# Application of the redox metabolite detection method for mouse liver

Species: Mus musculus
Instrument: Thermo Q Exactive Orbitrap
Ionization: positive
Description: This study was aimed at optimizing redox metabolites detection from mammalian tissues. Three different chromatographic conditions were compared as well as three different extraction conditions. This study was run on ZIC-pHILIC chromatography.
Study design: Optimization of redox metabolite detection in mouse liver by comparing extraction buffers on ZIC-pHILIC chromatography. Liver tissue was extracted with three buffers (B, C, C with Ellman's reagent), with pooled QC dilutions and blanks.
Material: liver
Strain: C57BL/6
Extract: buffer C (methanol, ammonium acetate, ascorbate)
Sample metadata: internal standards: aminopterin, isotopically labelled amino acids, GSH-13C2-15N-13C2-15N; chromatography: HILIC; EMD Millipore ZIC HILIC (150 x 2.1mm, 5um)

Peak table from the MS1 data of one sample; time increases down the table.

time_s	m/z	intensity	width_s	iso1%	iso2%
672	90.091	6.5e4	42	-	-
672	668.058	4.3e4	11	-	-
672	347.167	4.1e4	9	-	-
672	271.105	4.0e4	13	-	-
672	178.036	3.1e4	26	-	-
672	358.980	3.1e4	33	-	-
672	74.098	3.0e4	9	-	-
672	229.235	3.0e4	22	-	-
672	107.070	2.4e4	24	-	-
672	417.040	2.4e4	13	-	-
674	372.544	1.2e5	13	59	-
674	333.058	1.1e5	18	-	-
674	766.063	8.1e4	15	-	-
674	306.094	8.0e4	15	-	-
674	298.992	7.7e4	15	-	-
674	104.103	5.6e4	20	-	-
674	375.114	5.1e4	11	-	-
674	265.179	4.0e4	164	-	-
674	449.366	3.2e4	24	-	-
674	332.999	2.8e4	11	-	-
674	289.114	2.4e4	11	-	-
676	543.049	1.2e5	13	-	-
676	521.067	1.2e5	13	-	-
676	565.030	8.0e4	13	-	-
676	402.977	7.3e4	20	-	-
676	340.010	6.5e4	15	-	-
676	513.023	4.9e4	15	-	-
676	104.110	4.8e4	26	-	-
676	140.995	4.5e4	18	-	-
676	109.028	3.8e4	15	-	-
676	260.053	3.2e4	9	-	-
676	587.012	3.0e4	9	-	-
676	145.050	2.7e4	13	-	-
679	204.123	1.0e5	9	-	-
679	431.102	7.6e4	13	-	-
679	360.996	6.1e4	15	-	-
679	205.118	4.9e4	13	-	-
679	319.160	4.9e4	15	-	-
679	424.960	4.5e4	15	-	-
679	227.115	4.1e4	20	-	-
679	138.055	4.0e4	92	-	-
679	409.139	3.8e4	11	-	-
679	684.201	3.7e4	131	-	-
679	241.154	3.4e4	24	-	-
679	351.068	3.2e4	15	-	-
679	483.014	3.2e4	11	-	-
679	169.122	3.2e4	81	-	-
679	418.942	3.1e4	11	-	-
679	135.080	3.0e4	11	-	-
679	580.322	3.0e4	9	-	-
679	195.088	2.9e4	18	-	-
679	187.000	2.8e4	13	-	-
679	768.075	2.8e4	9	-	-
679	166.086	2.6e4	20	-	-
679	109.101	2.5e4	11	-	-
679	186.185	2.5e4	15	-	-
679	324.033	2.4e4	9	-	-
679	157.086	2.4e4	13	-	-
679	104.135	2.3e4	13	-	-
681	449.077	2.5e5	15	-	-
681	104.111	6.6e4	22	-	-
681	582.060	5.0e4	35	-	-
681	326.982	4.6e4	13	-	-
681	205.155	4.5e4	20	-	-
681	291.082	3.9e4	11	-	-
681	105.104	3.8e4	22	-	-
681	313.064	3.8e4	9	-	-
681	182.084	3.6e4	28	-	-
681	320.974	3.4e4	13	-	-
681	74.099	2.9e4	9	-	-
683	746.096	1.2e5	15	-	-
683	471.059	3.8e4	11	-	-
683	128.071	3.6e4	44	-	-
683	156.138	3.5e4	46	-	-
683	208.191	3.3e4	42	-	-
683	357.283	3.3e4	26	-	-
683	256.263	3.3e4	44	-	-
683	408.272	3.1e4	13	-	-
683	312.167	2.5e4	20	-	-
683	169.086	2.5e4	13	-	-
685	655.169	1.7e5	13	25	-
685	537.099	1.1e5	13	-	-
685	689.210	8.8e4	20	-	-
685	233.124	6.2e4	11	-	-
685	677.150	4.4e4	11	-	-
685	548.089	3.8e4	9	-	-
685	138.091	3.8e4	22	-	-
685	274.975	3.5e4	9	-	-
685	444.332	3.5e4	28	-	-
685	173.165	2.9e4	20	-	-
685	123.117	2.7e4	26	-	-
685	170.118	2.7e4	20	-	-
685	198.001	2.2e4	28	-	-
687	319.149	2.5e5	9	-	-
687	270.064	8.1e4	15	-	-
687	327.078	4.3e4	55	-	-
687	304.299	3.5e4	53	-	-
687	82.014	3.4e4	24	-	-
687	74.060	3.0e4	66	-	-
687	198.906	3.0e4	20	-	-
687	222.113	2.9e4	24	-	-
687	372.066	2.9e4	24	-	-
687	72.081	2.6e4	20	-	-
687	172.097	2.6e4	42	-	-
687	358.980	2.6e4	15	-	-
687	157.080	2.4e4	9	-	-
687	176.924	2.4e4	13	-	-
687	263.087	2.2e4	11	-	-
689	311.102	1.3e5	15	-	-
689	217.950	8.6e4	35	-	-
689	186.912	5.3e4	22	-	-
689	136.950	5.1e4	26	-	-
689	684.254	4.9e4	24	-	-
689	261.121	2.7e4	33	-	-
689	180.904	2.5e4	15	-	-
692	192.050	1.1e5	18	-	-
692	202.922	6.9e4	26	-	-
692	238.898	4.3e4	18	-	-
692	240.142	3.9e4	24	-	-
692	333.084	3.2e4	9	-	-
692	183.102	2.7e4	18	-	-
692	173.154	2.6e4	11	-	-
692	123.080	2.6e4	13	-	-
692	292.114	2.5e4	9	-	-
694	164.930	1.7e5	26	-	-
694	144.927	6.1e4	24	-	-
694	127.075	2.4e4	18	-	-
696	239.932	4.8e4	22	-	-
696	129.139	4.4e4	26	-	-
696	203.956	3.1e4	18	-	-
696	260.010	3.0e4	24	-	-
696	147.169	2.7e4	18	-	-
696	117.102	2.5e4	11	-	-
696	157.122	2.2e4	13	-	-
698	139.018	1.7e5	39	-	-
698	220.925	5.6e4	24	-	-
698	162.929	4.4e4	24	-	-
698	415.211	4.3e4	72	-	-
698	209.154	3.7e4	35	-	-
698	200.165	3.6e4	68	-	-
698	96.957	3.4e4	37	-	-
698	424.363	3.2e4	28	-	-
698	166.098	3.2e4	15	-	-
698	220.133	3.1e4	68	-	-
698	137.984	2.8e4	24	-	-
698	287.221	2.6e4	9	-	-
698	198.113	2.3e4	9	-	-
700	178.035	3.6e4	33	-	-
700	180.044	3.5e4	31	-	-
700	157.080	2.7e4	11	-	-
703	122.071	1.0e5	46	-	-
703	679.105	7.1e4	24	-	-
703	290.145	6.3e4	13	-	-
703	262.139	5.0e4	20	-	-
703	195.088	3.1e4	70	-	-
703	125.096	2.5e4	13	-	-
703	185.154	2.5e4	11	-	-
705	242.641	1.9e5	18	-	-
705	175.144	1.7e5	18	-	-
705	234.077	1.4e5	83	-	-
705	673.090	7.8e4	24	-	-
705	221.149	7.6e4	13	-	-
705	250.051	5.6e4	26	-	-
705	484.276	5.2e4	15	-	-
705	144.048	5.1e4	35	-	-
705	150.027	3.7e4	96	-	-
705	590.089	3.5e4	11	-	-
705	465.376	3.4e4	57	-	-
705	169.134	3.3e4	61	-	-
705	695.070	3.2e4	11	-	-
705	239.102	3.2e4	13	-	-
705	178.123	2.8e4	18	-	-
705	229.235	2.5e4	9	-	-
705	445.119	2.5e4	15	-	-
707	657.123	2.5e5	20	24	-
707	375.053	1.3e5	15	-	-
707	308.081	1.2e5	15	-	-
707	326.056	8.1e4	15	-	-
707	277.102	4.2e4	9	-	-
707	179.064	3.4e4	103	-	-
707	758.220	3.3e4	22	-	-
707	340.267	3.2e4	28	-	-
707	256.263	3.2e4	129	-	-
707	611.183	3.1e4	24	-	-
707	233.174	2.8e4	13	-	-
707	280.162	2.5e4	22	-	-
707	185.092	2.4e4	46	-	-
709	484.117	1.7e5	13	19	-
709	755.089	1.3e5	18	42	-
709	70.571	9.3e4	13	-	-
709	370.097	7.6e4	15	-	-
709	263.087	6.5e4	11	-	-
709	70.569	6.5e4	13	-	-
709	123.117	4.9e4	13	-	-
709	243.143	4.5e4	15	-	-
709	463.147	4.2e4	77	-	-
709	115.112	4.0e4	18	-	-
709	249.071	3.7e4	11	-	-
709	619.165	3.7e4	13	-	-
709	168.123	3.4e4	55	-	-
709	101.060	3.2e4	37	-	-
709	186.185	3.1e4	57	-	-
709	107.070	2.9e4	37	-	-
709	188.129	2.8e4	24	-	-
709	353.071	2.8e4	15	-	-
709	236.113	2.5e4	37	-	-
711	711.126	2.8e5	13	24	20
711	669.078	2.3e5	15	27	53
711	733.108	2.0e5	13	30	-
711	749.074	1.2e5	15	-	-
711	258.110	9.7e4	18	-	-
711	259.021	6.9e4	22	-	-
711	262.050	6.2e4	15	-	-
711	231.043	4.9e4	11	-	-
711	771.058	4.6e4	18	-	-
711	148.025	4.1e4	42	-	-
711	116.071	4.1e4	44	-	-
711	210.196	3.8e4	35	-	-
711	182.190	3.8e4	85	-	-
711	691.059	3.6e4	18	-	-
711	220.182	3.2e4	48	-	-
711	232.169	3.2e4	66	-	-
711	84.044	3.1e4	39	-	-
711	468.389	3.0e4	28	-	-
711	612.181	2.5e4	15	-	-
711	449.366	2.3e4	20	-	-
714	556.137	8.1e4	13	-	-
714	260.001	5.8e4	15	-	-
714	239.102	4.0e4	61	-	-
714	156.138	3.9e4	90	-	-
714	444.331	3.9e4	64	-	-
714	332.999	3.6e4	39	-	-
714	777.070	3.6e4	13	-	-
714	139.112	3.4e4	37	-	-
714	277.031	3.3e4	9	-	-
714	244.023	3.2e4	9	-	-
714	357.283	3.1e4	44	-	-
714	143.107	3.1e4	9	-	-
714	154.086	2.9e4	28	-	-
714	394.352	2.8e4	11	-	-
714	580.322	2.7e4	11	-	-
714	327.253	2.6e4	33	-	-
714	244.191	2.6e4	24	-	-
716	142.939	1.5e5	18	-	-
716	444.031	1.2e5	37	-	-
716	262.888	5.6e4	13	-	-
716	299.013	3.7e4	18	-	-
716	183.102	2.6e4	33	-	-
716	204.913	2.6e4	9	-	-
718	309.129	2.1e5	9	-	-
718	319.150	1.6e5	7	-	-
718	164.921	1.3e5	15	-	-
718	305.134	1.2e5	9	-	-
718	309.165	5.5e4	33	-	-
718	408.272	3.6e4	53	-	-
718	155.118	3.4e4	64	-	-
718	484.976	3.2e4	22	-	-
718	166.107	2.9e4	53	-	-
718	488.300	2.8e4	44	-	-
718	374.063	2.4e4	9	-	-
720	466.013	4.9e4	13	-	-
720	188.176	4.6e4	57	-	-
720	131.162	4.2e4	107	-	-
720	72.081	2.3e4	11	-	-
720	146.081	2.3e4	18	-	-
725	229.235	3.5e4	24	-	-
725	186.149	2.8e4	55	-	-
727	139.018	1.7e5	11	-	-
727	162.112	1.1e5	22	-	-
727	301.152	3.9e4	20	-	-
727	180.045	3.8e4	24	-	-
727	350.326	3.5e4	37	-	-
727	173.103	3.4e4	20	-	-
727	521.381	2.9e4	22	-	-
727	322.295	2.8e4	37	-	-
727	305.268	2.8e4	22	-	-
727	297.058	2.8e4	18	-	-
727	178.123	2.7e4	11	-	-
727	758.220	2.5e4	20	-	-
727	225.196	2.4e4	24	-	-
729	157.134	2.6e4	53	-	-
729	449.367	2.2e4	11	-	-
731	640.045	5.4e4	15	-	-
731	262.907	3.6e4	20	-	-
731	203.007	3.6e4	55	-	-
731	127.075	2.8e4	31	-	-
731	185.117	2.6e4	37	-	-
731	197.009	2.3e4	18	-	-
733	606.084	1.3e5	18	-	-
733	628.066	6.2e4	15	-	-
733	464.081	4.5e4	13	-	-
733	650.048	3.4e4	13	-	-
733	198.906	3.3e4	22	-	-
733	304.300	2.9e4	9	-	-
733	144.102	2.9e4	31	-	-
733	424.363	2.8e4	28	-	-
733	468.389	2.8e4	22	-	-
733	512.416	2.7e4	11	-	-
733	232.154	2.6e4	9	-	-
733	611.183	2.5e4	13	-	-
735	621.441	5.3e4	18	-	-
735	709.934	5.2e4	11	-	-
735	493.350	3.2e4	42	-	-
735	147.113	3.0e4	13	-	-
735	437.345	2.9e4	28	-	-
735	117.102	2.9e4	48	-	-
735	312.167	2.7e4	15	-	-
735	166.098	2.5e4	18	-	-
735	280.105	2.4e4	9	-	-
738	239.932	5.4e4	92	-	-
738	710.077	5.3e4	9	-	-
738	375.223	4.8e4	15	-	-
738	173.154	3.0e4	9	-	-
738	244.933	2.5e4	11	-	-
740	217.950	7.3e4	101	-	-
740	121.040	4.6e4	347	-	-
740	202.069	3.7e4	22	-	-
740	148.025	3.2e4	55	-	-
740	252.123	2.6e4	9	-	-
740	251.047	2.6e4	9	-	-
742	535.265	2.5e4	20	-	-
742	141.066	2.5e4	39	-	-
742	197.017	2.4e4	11	-	-
742	124.041	2.4e4	9	-	-
744	142.948	1.8e5	114	-	-
744	164.930	1.6e5	114	-	-
744	327.078	4.3e4	55	-	-
744	169.134	3.8e4	70	-	-
744	226.904	3.3e4	42	-	-
744	178.036	3.2e4	28	-	-
744	557.246	3.2e4	37	-	-
744	116.107	3.2e4	35	-	-
744	138.091	3.1e4	20	-	-
744	125.038	3.1e4	46	-	-
744	178.131	2.6e4	13	-	-
744	244.191	2.5e4	11	-	-
744	142.086	2.4e4	15	-	-
746	709.791	5.5e4	18	-	-
746	627.200	3.6e4	11	-	-
746	274.910	3.0e4	35	-	-
746	253.180	2.9e4	77	-	-
746	372.066	2.9e4	15	-	-
746	125.096	2.8e4	48	-	-
746	287.221	2.5e4	13	-	-
746	146.081	2.4e4	11	-	-
749	139.018	1.9e5	33	-	-
749	128.071	3.6e4	57	-	-
749	112.087	3.0e4	24	-	-
749	437.345	2.4e4	26	-	-
751	123.040	1.7e5	590	-	-
751	220.925	5.6e4	61	-	-
751	238.898	3.8e4	96	-	-
751	521.381	3.7e4	13	-	-
751	611.184	3.4e4	74	-	-
751	102.091	2.9e4	50	-	-
751	689.124	2.7e4	9	-	-
751	304.937	2.7e4	13	-	-
751	428.036	2.7e4	22	-	-
751	261.121	2.4e4	22	-	-
751	87.044	2.4e4	11	-	-
751	274.944	2.2e4	9	-	-
753	186.912	6.5e4	50	-	-
753	164.128	4.6e4	33	-	-
753	120.972	3.7e4	101	-	-
753	394.352	3.7e4	15	-	-
753	621.317	3.3e4	9	-	-
753	340.267	2.9e4	33	-	-
753	380.337	2.5e4	28	-	-
753	332.999	2.4e4	9	-	-
753	140.959	2.3e4	9	-	-
753	535.264	2.2e4	11	-	-
755	82.014	3.6e4	88	-	-
755	214.180	3.3e4	74	-	-
755	72.081	3.2e4	72	-	-
755	316.188	3.2e4	35	-	-
755	190.050	3.0e4	55	-	-
755	166.107	2.9e4	20	-	-
755	74.060	2.8e4	15	-	-
755	242.914	2.7e4	26	-	-
755	222.921	2.5e4	20	-	-
755	127.075	2.5e4	35	-	-
755	252.123	2.4e4	9	-	-
755	117.139	2.2e4	9	-	-
757	164.067	1.2e5	413	-	-
757	306.075	9.6e4	15	-	-
757	167.107	4.4e4	85	-	-
757	328.057	4.2e4	15	-	-
757	200.165	3.5e4	94	-	-
757	570.457	2.9e4	26	-	-
757	150.027	2.7e4	13	-	-
757	327.252	2.6e4	11	-	-
757	141.066	2.3e4	9	-	-
760	709.934	7.0e4	26	-	-
760	203.053	3.1e4	11	-	-
760	198.906	2.6e4	11	-	-
760	122.060	2.4e4	9	-	-
762	139.112	3.5e4	37	-	-
762	689.047	3.1e4	9	-	-
762	211.169	2.7e4	9	-	-
762	164.921	2.5e4	20	-	-
